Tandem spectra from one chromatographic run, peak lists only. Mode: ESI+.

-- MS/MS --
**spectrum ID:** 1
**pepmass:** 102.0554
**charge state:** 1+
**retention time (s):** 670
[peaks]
'84.0531' '999'
'85.0848' '922'

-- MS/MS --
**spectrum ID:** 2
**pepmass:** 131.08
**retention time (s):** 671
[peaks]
'78.9995' '45'
'85.0765' '298'
'88.0048' '999'
'89.9405' '58'
'97.0100' '266'
'98.0480' '64'
'115.9644' '184'
'116.9724' '52'

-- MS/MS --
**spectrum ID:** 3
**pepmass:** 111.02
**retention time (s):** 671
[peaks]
'78.9995' '35'
'88.0048' '999'
'93.0705' '48'
'94.0654' '72'
'97.0099' '446'

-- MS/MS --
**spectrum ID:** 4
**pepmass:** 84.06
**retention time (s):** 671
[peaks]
'84.0450' '697'
'84.0562' '999'
'84.0639' '341'
'84.0813' '113'

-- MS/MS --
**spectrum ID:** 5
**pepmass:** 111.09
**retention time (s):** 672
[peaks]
'78.9994' '18'
'83.0607' '11'
'84.0813' '10'
'88.0047' '386'
'91.0548' '14'
'93.0704' '18'
'94.0656' '36'
'96.0560' '15'
'96.0684' '14'
'97.0100' '138'
'111.0920' '999'

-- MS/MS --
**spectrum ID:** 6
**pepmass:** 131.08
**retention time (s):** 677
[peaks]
'78.9994' '37'
'85.0766' '338'
'88.0048' '999'
'89.9404' '120'
'97.0100' '324'
'98.0481' '83'
'107.9510' '78'
'115.9645' '226'
'116.9724' '80'
'121.9660' '27'
'131.0818' '21'

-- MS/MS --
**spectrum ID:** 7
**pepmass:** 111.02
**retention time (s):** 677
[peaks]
'78.9994' '41'
'84.0812' '21'
'88.0048' '999'
'93.0703' '33'
'94.0656' '71'
'96.0560' '20'
'96.0689' '24'
'97.0100' '312'

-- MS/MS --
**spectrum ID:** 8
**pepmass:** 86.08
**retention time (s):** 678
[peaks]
'85.0766' '226'
'86.0374' '74'
'86.0434' '420'
'86.0605' '285'
'86.0798' '644'
'86.0845' '999'

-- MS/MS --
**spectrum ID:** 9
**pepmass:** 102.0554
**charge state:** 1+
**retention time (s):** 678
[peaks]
'84.0527' '999'

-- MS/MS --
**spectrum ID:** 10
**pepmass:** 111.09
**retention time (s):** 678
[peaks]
'78.9995' '15'
'83.0609' '17'
'88.0047' '488'
'93.0702' '18'
'94.0655' '31'
'96.0684' '17'
'97.0099' '162'
'111.0920' '999'

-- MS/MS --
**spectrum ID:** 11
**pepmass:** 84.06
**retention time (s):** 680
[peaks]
'79.0541' '6'
'84.0562' '999'

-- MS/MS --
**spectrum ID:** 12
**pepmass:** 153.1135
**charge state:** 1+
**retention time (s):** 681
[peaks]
'83.0497' '79'
'85.0765' '61'
'93.0703' '33'
'95.0608' '126'
'97.0651' '59'
'107.0858' '33'
'109.0763' '31'
'110.0716' '93'
'111.0801' '49'
'111.0920' '172'
'112.0872' '999'
'123.0794' '37'
'136.0869' '269'
'153.1135' '438'

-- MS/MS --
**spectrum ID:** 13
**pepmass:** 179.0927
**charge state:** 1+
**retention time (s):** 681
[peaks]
'95.0608' '155'
'110.0716' '25'
'120.0560' '21'
'137.0822' '999'
'138.1023' '21'
'161.0825' '33'
'179.0927' '175'

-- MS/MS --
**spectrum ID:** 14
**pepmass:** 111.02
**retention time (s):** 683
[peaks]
'78.9995' '50'
'88.0047' '999'
'93.0702' '34'
'94.0655' '47'
'96.0560' '21'
'97.0099' '326'

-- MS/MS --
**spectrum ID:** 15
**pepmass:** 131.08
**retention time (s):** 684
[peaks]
'78.9995' '78'
'85.0766' '313'
'88.0047' '999'
'89.9404' '81'
'97.0099' '325'
'98.0479' '83'
'107.9508' '75'
'115.9642' '302'
'116.9718' '65'
'121.9669' '22'

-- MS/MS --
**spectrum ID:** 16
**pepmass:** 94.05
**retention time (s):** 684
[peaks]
'86.9657' '200'
'94.0530' '999'

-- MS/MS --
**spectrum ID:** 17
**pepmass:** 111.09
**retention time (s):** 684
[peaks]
'78.9997' '14'
'88.0048' '564'
'93.0704' '14'
'94.0657' '36'
'96.0561' '15'
'96.0686' '19'
'97.0100' '245'
'111.0920' '999'

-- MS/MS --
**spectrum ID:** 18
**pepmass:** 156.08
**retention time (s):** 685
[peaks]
'97.0764' '36'
'98.0478' '198'
'110.0716' '999'
'111.0921' '42'
'114.0666' '60'
'139.0740' '242'

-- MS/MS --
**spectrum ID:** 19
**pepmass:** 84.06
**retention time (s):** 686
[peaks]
'83.0612' '11'
'84.0450' '619'
'84.0562' '999'
'84.0640' '340'
'84.0812' '82'

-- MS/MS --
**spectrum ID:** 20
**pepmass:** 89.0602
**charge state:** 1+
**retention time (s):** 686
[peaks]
'77.9994' '209'
'84.0034' '40'
'87.0046' '999'

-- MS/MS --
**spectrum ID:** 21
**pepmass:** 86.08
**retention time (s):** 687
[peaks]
'79.8825' '22'
'86.0798' '999'

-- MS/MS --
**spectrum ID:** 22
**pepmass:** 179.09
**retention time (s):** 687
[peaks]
'95.0609' '152'
'110.0714' '23'
'120.0557' '25'
'137.0822' '999'
'161.0829' '31'
'179.0928' '181'

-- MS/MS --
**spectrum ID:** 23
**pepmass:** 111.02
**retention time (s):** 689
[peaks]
'78.9994' '35'
'88.0048' '999'
'93.0704' '21'
'94.0656' '63'
'96.0688' '29'
'97.0099' '452'
'106.0152' '23'

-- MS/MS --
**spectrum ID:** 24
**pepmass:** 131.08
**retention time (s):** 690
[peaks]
'78.9994' '43'
'85.0766' '540'
'88.0048' '999'
'88.0762' '27'
'89.9405' '110'
'92.8919' '27'
'97.0101' '377'
'98.0478' '150'
'107.9508' '113'
'115.9642' '316'
'116.9723' '145'
'120.9650' '40'
'131.0838' '23'

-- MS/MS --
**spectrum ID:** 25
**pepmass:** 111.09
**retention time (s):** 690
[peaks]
'78.9993' '15'
'88.0048' '547'
'93.0703' '18'
'94.0656' '39'
'96.0687' '12'
'97.0100' '248'
'106.0152' '11'
'111.0920' '999'

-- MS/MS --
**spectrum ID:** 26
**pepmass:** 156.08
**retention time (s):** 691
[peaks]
'98.0478' '204'
'110.0716' '999'
'114.0664' '60'
'139.0740' '225'
'156.0771' '37'

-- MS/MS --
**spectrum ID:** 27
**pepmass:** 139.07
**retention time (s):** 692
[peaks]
'83.0496' '50'
'95.0862' '22'
'97.0646' '43'
'97.0765' '67'
'98.0479' '411'
'98.0718' '68'
'98.9618' '78'
'115.9645' '253'
'116.9722' '999'
'121.0286' '143'
'122.0719' '111'
'122.0795' '23'

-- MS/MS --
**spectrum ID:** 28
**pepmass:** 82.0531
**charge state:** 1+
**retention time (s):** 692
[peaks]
'80.0508' '50'
'82.0532' '999'

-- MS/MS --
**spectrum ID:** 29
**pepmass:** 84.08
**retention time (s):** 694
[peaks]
'83.0611' '13'
'84.0450' '601'
'84.0562' '999'
'84.0640' '379'
'84.0814' '137'

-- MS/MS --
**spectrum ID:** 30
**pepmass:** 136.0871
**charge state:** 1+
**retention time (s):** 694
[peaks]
'79.9085' '11'
'83.0611' '14'
'91.0550' '13'
'93.0455' '24'
'95.0609' '343'
'96.0686' '183'
'107.0607' '33'
'108.0894' '16'
'109.0764' '246'
'118.9691' '16'
'119.0609' '81'
'123.9028' '13'
'136.0870' '999'

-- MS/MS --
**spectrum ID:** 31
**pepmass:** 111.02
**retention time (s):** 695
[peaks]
'78.9994' '37'
'88.0048' '999'
'94.0656' '39'
'97.0100' '441'
'106.0153' '25'

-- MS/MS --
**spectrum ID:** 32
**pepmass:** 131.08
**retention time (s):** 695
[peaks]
'78.9994' '49'
'85.0765' '175'
'88.0047' '999'
'89.9404' '50'
'97.0100' '359'
'98.0479' '39'
'115.9643' '184'
'116.9720' '41'

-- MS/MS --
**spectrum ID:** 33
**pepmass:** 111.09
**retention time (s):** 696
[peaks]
'78.9995' '14'
'88.0048' '596'
'93.0704' '16'
'94.0657' '31'
'96.0560' '13'
'96.0686' '16'
'97.0100' '235'
'111.0920' '999'

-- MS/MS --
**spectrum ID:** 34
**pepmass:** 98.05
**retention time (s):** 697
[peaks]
'77.9995' '43'
'81.0453' '517'
'81.0534' '128'
'83.0565' '33'
'87.0047' '328'
'98.0479' '999'

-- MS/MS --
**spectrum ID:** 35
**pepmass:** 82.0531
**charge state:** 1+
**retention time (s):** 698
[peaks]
'81.0452' '302'
'82.0486' '504'
'82.0532' '999'
'82.0657' '593'

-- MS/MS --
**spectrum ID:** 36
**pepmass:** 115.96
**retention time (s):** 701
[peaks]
'75.0266' '370'
'77.0226' '45'
'85.0766' '93'
'89.0367' '55'
'92.9486' '999'
'93.0369' '410'
'98.0688' '61'

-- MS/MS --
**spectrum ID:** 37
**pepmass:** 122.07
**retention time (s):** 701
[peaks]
'81.0453' '288'
'82.0531' '272'
'95.0609' '153'
'105.0452' '33'
'122.0715' '999'

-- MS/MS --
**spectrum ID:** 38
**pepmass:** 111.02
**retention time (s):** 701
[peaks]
'78.9993' '34'
'88.0048' '999'
'93.0703' '23'
'94.0657' '40'
'97.0100' '451'

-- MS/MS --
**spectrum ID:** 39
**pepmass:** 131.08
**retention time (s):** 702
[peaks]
'78.9996' '59'
'85.0765' '200'
'88.0048' '999'
'89.9405' '42'
'97.0100' '362'
'98.0478' '49'
'107.9508' '20'
'115.9645' '215'
'116.9722' '47'

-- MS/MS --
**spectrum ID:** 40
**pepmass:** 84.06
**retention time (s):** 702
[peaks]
'84.0450' '601'
'84.0562' '999'
'84.0640' '397'
'84.0813' '120'

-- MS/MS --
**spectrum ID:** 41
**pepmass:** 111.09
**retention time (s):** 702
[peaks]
'78.9996' '25'
'88.0048' '709'
'93.0705' '19'
'94.0656' '34'
'96.0685' '16'
'97.0100' '290'
'111.0920' '999'

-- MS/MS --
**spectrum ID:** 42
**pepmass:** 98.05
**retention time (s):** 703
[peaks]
'77.9994' '30'
'78.0537' '23'
'81.0453' '546'
'81.0535' '132'
'87.0047' '182'
'98.0479' '999'

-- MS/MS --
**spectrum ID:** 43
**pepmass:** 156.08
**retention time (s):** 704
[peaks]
'98.0479' '201'
'110.0716' '999'
'114.0665' '69'
'139.0742' '236'

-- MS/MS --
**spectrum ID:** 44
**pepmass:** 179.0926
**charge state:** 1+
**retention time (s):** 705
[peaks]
'95.0609' '166'
'110.0715' '23'
'120.0558' '34'
'137.0823' '999'
'161.0823' '33'
'179.0928' '177'

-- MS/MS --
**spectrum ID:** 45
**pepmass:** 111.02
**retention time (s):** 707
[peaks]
'78.9993' '21'
'88.0048' '999'
'93.0705' '23'
'94.0656' '35'
'97.0100' '420'
'106.0152' '22'

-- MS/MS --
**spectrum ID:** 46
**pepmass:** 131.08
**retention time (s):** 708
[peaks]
'78.9995' '32'
'85.0766' '214'
'88.0048' '999'
'89.9406' '63'
'97.0100' '378'
'98.0481' '72'
'107.9506' '25'
'115.9642' '213'
'116.9725' '29'
'121.9664' '31'

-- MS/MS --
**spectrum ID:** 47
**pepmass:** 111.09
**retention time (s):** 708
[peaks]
'78.9994' '38'
'88.0048' '914'
'94.0657' '25'
'97.0100' '355'
'111.0920' '999'

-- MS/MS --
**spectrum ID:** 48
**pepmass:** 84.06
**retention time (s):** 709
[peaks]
'84.0450' '772'
'84.0562' '999'
'84.0639' '340'
'84.0813' '113'

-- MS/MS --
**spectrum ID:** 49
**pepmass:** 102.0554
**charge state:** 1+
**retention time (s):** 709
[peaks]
'90.0011' '999'
'91.0015' '598'
'100.0063' '686'

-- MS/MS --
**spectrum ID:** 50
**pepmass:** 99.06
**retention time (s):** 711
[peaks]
'78.9995' '53'
'82.0658' '72'
'87.0046' '33'
'88.0048' '999'
'97.0100' '434'

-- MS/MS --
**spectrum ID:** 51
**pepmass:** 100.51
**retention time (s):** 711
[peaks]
'76.9336' '31'
'79.9972' '60'
'83.0861' '402'
'88.0047' '40'
'89.0025' '999'
'98.0077' '306'

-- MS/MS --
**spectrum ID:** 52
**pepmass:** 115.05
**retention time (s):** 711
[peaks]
'90.9479' '268'
'91.9406' '364'
'97.0652' '999'
'97.0766' '323'

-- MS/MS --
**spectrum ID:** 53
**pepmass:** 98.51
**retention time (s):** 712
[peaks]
'77.9993' '174'
'87.0046' '999'
'90.9481' '72'
'96.0097' '85'

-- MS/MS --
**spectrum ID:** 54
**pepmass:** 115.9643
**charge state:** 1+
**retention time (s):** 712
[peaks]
'92.9486' '456'
'94.9771' '28'
'97.9542' '30'
'115.9643' '999'

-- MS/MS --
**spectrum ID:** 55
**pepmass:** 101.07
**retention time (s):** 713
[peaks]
'76.9336' '21'
'83.0498' '37'
'89.0025' '772'
'90.0011' '213'
'93.0451' '28'
'98.0076' '363'
'101.0713' '999'

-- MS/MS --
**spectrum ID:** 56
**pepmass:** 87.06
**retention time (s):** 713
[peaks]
'77.9993' '61'
'85.0073' '999'

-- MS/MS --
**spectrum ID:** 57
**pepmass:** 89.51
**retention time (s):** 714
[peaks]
'75.4966' '23'
'77.9993' '231'
'87.0045' '999'
'87.5059' '23'

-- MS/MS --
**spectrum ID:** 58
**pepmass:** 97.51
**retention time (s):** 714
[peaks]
'77.0015' '122'
'86.0069' '999'
'88.0046' '28'
'88.9527' '63'
'90.9482' '104'
'95.0120' '78'

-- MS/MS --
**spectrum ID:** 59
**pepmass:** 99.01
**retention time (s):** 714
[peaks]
'77.9994' '213'
'78.9995' '90'
'81.0705' '31'
'87.0046' '999'
'88.0047' '960'
'90.9483' '41'
'93.1156' '21'
'96.0098' '51'
'97.0100' '449'

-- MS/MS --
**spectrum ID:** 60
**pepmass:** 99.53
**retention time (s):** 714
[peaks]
'78.9995' '47'
'88.0048' '999'
'97.0099' '399'

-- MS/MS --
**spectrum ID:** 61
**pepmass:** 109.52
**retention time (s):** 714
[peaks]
'77.9993' '171'
'85.0074' '58'
'86.0069' '71'
'87.0045' '999'
'90.9481' '31'
'96.0097' '70'

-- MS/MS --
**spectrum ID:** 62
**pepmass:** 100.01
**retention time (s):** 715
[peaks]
'78.9996' '23'
'83.0861' '56'
'86.0040' '22'
'88.0047' '999'
'89.0024' '596'
'97.0099' '336'
'98.0077' '285'

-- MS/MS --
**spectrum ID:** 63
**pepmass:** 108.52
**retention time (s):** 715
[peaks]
'77.0017' '81'
'85.0074' '185'
'86.0069' '999'
'95.0123' '52'

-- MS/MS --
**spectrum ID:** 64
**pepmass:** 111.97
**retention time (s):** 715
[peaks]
'79.9972' '43'
'88.0047' '76'
'88.9529' '61'
'89.0025' '999'
'97.0098' '28'
'98.0077' '422'
'111.9686' '59'

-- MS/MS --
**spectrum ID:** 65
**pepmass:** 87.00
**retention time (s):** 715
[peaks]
'77.9994' '146'
'85.0073' '999'

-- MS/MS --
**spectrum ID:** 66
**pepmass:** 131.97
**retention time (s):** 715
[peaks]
'88.0048' '91'
'89.0022' '24'
'90.9037' '999'
'90.9481' '38'
'97.0099' '41'
'108.9140' '66'
'113.9639' '117'
'115.9642' '22'
'121.9663' '58'
'122.0196' '36'

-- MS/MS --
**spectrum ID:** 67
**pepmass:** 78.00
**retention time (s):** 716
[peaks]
'75.4966' '999'
'77.9994' '775'

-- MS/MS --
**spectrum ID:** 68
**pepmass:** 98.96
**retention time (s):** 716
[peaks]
'77.9994' '146'
'87.0046' '999'
'88.0049' '262'
'90.9483' '37'
'95.0614' '21'
'96.0097' '36'
'97.0101' '117'

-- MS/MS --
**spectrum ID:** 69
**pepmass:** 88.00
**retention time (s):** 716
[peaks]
'77.0017' '229'
'85.0073' '87'
'86.0069' '999'

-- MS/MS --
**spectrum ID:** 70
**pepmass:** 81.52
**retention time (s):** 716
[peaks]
'79.0184' '999'
'79.0548' '72'

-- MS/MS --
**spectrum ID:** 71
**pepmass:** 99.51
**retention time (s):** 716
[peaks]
'78.9994' '25'
'84.9462' '28'
'88.0047' '999'
'97.0099' '393'

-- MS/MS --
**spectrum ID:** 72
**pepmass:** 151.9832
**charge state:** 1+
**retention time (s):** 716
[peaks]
'83.0152' '67'
'84.9383' '68'
'84.9602' '148'
'92.9008' '33'
'101.0254' '136'
'102.9488' '33'
'107.9601' '999'
'111.0100' '120'
'113.9636' '75'
'125.9641' '56'
'128.0191' '31'
'128.9636' '77'
'129.0202' '393'
'146.9735' '175'

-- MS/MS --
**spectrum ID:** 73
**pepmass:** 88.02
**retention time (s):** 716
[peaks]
'77.0018' '252'
'85.0073' '96'
'86.0070' '999'

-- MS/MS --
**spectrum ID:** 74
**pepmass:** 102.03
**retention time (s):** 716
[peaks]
'79.0184' '999'
'88.0236' '278'
'90.0012' '226'
'91.0012' '140'
'99.0064' '68'
'100.0063' '39'

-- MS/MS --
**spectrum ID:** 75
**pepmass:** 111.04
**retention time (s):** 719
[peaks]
'78.9995' '55'
'87.0046' '57'
'88.0047' '999'
'97.0100' '305'

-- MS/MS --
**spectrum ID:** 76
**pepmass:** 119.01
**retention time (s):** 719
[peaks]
'76.0022' '75'
'76.9333' '41'
'77.9339' '98'
'83.9303' '32'
'85.0074' '641'
'85.9461' '34'
'91.0547' '999'
'94.0126' '89'
'97.0157' '32'
'113.9638' '38'

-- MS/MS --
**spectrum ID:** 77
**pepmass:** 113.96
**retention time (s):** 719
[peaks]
'90.9482' '645'
'113.9639' '999'

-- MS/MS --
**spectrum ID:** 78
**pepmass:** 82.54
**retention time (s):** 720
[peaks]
'77.0295' '82'
'77.9996' '295'
'79.0186' '82'
'80.0349' '999'

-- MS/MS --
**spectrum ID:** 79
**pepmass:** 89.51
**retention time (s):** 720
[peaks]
'75.4967' '32'
'77.9993' '153'
'87.0045' '999'
'87.5057' '21'

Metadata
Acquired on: Q Exactive
Study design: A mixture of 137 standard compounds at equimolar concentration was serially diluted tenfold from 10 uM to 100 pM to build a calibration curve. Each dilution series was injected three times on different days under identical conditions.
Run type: standard
Material: mixture of 137 standard compounds
Dose: 100 pM
Method: Q Exactive
Dataset: 137 Standarts QE No Background
Accession: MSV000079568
